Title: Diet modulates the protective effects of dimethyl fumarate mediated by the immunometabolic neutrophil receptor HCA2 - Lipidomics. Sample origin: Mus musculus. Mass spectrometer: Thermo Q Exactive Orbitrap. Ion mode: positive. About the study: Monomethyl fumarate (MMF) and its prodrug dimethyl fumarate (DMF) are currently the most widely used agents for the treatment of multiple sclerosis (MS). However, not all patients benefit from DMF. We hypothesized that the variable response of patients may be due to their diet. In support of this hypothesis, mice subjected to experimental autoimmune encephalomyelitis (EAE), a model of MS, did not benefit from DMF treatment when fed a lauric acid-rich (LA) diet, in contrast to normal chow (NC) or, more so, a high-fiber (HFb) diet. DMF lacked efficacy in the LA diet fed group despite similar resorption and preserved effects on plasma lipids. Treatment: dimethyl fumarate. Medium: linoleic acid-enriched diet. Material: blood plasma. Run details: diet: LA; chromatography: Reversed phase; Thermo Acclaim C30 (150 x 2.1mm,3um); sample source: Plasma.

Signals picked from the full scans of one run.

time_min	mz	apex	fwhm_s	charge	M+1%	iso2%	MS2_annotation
10.03	1342.928	1.8e8	12	1	94	46
10.03	607.391	1.1e8	12	1	43	9
10.03	680.480	8.9e7	16	1	46	11
10.03	832.582	5.5e7	23	1	53	-	C46H84NO8P [M+Na]+
10.03	708.512	5.3e7	12	1	48	11
10.03	685.436	5.3e7	16	1	48	-
10.03	551.328	3.3e7	12	1	34	-
10.03	1197.880	2.3e7	9	1	78	-
10.03	495.266	1.7e7	12	-	-	-
10.13	790.572	4.6e7	12	1	51	-
10.13	794.569	2.8e7	16	1	51	-	C45H80NO8P [M+H]+
10.13	742.575	2.5e7	16	1	46	-	C42H80NO7P [M+H]+
10.19	768.591	4.1e8	16	1	48	13
10.19	772.586	3.5e8	17	1	48	13	C43H82NO8P [M+H]+
10.19	794.605	3.3e8	17	1	51	13	PC O-38:5, C46H84NO7P [M+H]+
10.19	798.599	5.7e7	21	1	51	14
10.19	816.587	2.4e7	13	1	51	-
10.24	1556.165	3.3e7	15	1	88	47
10.24	1578.185	3.1e7	15	1	111	61
10.24	1552.169	2.6e7	15	1	102	58
10.24	724.527	1.4e7	15	1	44	-
10.30	784.586	2.3e9	15	1	49	-
10.30	1568.163	1.5e8	15	1	100	52
10.30	1590.142	2.1e7	19	1	118	71
10.37	1618.177	1.1e8	16	1	100	63
10.37	1644.193	5.3e7	12	1	100	-
10.37	856.582	4.8e7	15	1	55	16
10.37	860.615	4.6e7	16	1	56	19
10.44	834.600	1.8e9	15	1	53	16	PC 40:6, C48H84NO8P [M+H]+
10.44	731.607	1.4e8	15	1	46	13	C41H84N2O6P+
10.44	1668.192	6.0e7	12	-	-	-
10.44	744.590	5.9e7	15	1	46	-
10.44	1518.143	2.2e7	15	1	85	-
10.44	756.552	1.8e7	15	-	-	-
10.50	734.570	7.5e8	15	1	45	11
10.50	1594.178	1.1e8	26	1	99	54
10.50	1544.159	5.7e7	19	1	84	-
10.50	1571.179	5.3e7	15	-	-	-
10.50	629.550	2.1e7	15	1	42	-
10.50	757.623	1.3e7	15	1	41	-	C43H86N2O6P+
